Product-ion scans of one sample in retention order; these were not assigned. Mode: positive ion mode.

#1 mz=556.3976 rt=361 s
mz | Abundance
242.285 | 999
337.102 | 500
384.926 | 315
196.169 | 310
236.967 | 305
267.098 | 305
337.019 | 295
183.097 | 290
241.144 | 265
243.283 | 260
454.933 | 260
235.098 | 250
447.460 | 250
259.031 | 225

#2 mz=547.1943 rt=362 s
mz | Abundance
337.105 | 999
338.107 | 261
233.079 | 253
234.081 | 55
327.727 | 46
339.112 | 45
220.035 | 43
135.132 | 40

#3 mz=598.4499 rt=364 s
mz | Abundance
337.106 | 999
157.125 | 759
488.171 | 731
407.052 | 675
473.131 | 675
411.319 | 629
398.111 | 564
408.052 | 555
121.025 | 527
419.177 | 500
281.137 | 490
598.451 | 472
496.099 | 462
225.103 | 453

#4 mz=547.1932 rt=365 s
mz | Abundance
337.104 | 999
338.106 | 314
233.077 | 131
286.925 | 51
275.166 | 49
333.797 | 45
291.187 | 45
280.843 | 43
365.135 | 43
233.103 | 43
215.185 | 41
338.217 | 40

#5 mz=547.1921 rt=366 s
mz | Abundance
337.106 | 999
338.108 | 164
233.078 | 112
339.112 | 55
365.137 | 54
234.087 | 48
468.099 | 41

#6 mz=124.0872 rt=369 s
mz | Abundance
124.087 | 999
100.035 | 345
82.026 | 306
79.058 | 155
95.058 | 147
88.088 | 118
83.072 | 41
119.854 | 15

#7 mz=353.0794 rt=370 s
mz | Abundance
353.076 | 999
144.108 | 369
334.291 | 355
351.122 | 349
163.076 | 329
335.277 | 329
122.092 | 315
351.217 | 315
233.082 | 302
314.929 | 302
295.159 | 295
331.303 | 295
351.249 | 282
315.056 | 268

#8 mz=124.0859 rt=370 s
mz | Abundance
124.087 | 999
106.074 | 253
114.022 | 250
112.002 | 22

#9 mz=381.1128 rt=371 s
mz | Abundance
381.115 | 999
234.081 | 726
189.139 | 690
343.174 | 545
249.052 | 536
157.933 | 500
107.086 | 490
330.219 | 481
107.072 | 472
379.192 | 445
82.945 | 427
214.168 | 400
338.111 | 400
109.103 | 390

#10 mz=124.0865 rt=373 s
mz | Abundance
124.085 | 999
83.061 | 297
97.063 | 282
77.887 | 236
105.978 | 184

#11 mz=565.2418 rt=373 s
mz | Abundance
365.134 | 999
251.127 | 862
338.102 | 663
287.205 | 503
285.194 | 450
234.082 | 435
303.046 | 420
337.106 | 412
325.992 | 397
252.124 | 389
340.965 | 366
353.072 | 366
331.170 | 336
361.969 | 336

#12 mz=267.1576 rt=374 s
mz | Abundance
267.157 | 999
123.116 | 378
251.184 | 340
229.972 | 320
250.141 | 282
191.184 | 147

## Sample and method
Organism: Homo sapiens
Instrument: maXis
Preparation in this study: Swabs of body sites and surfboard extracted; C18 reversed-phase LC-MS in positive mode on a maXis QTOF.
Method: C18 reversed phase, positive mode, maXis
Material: skin swab: Naval
Project: Surferbiome Ireland
MassIVE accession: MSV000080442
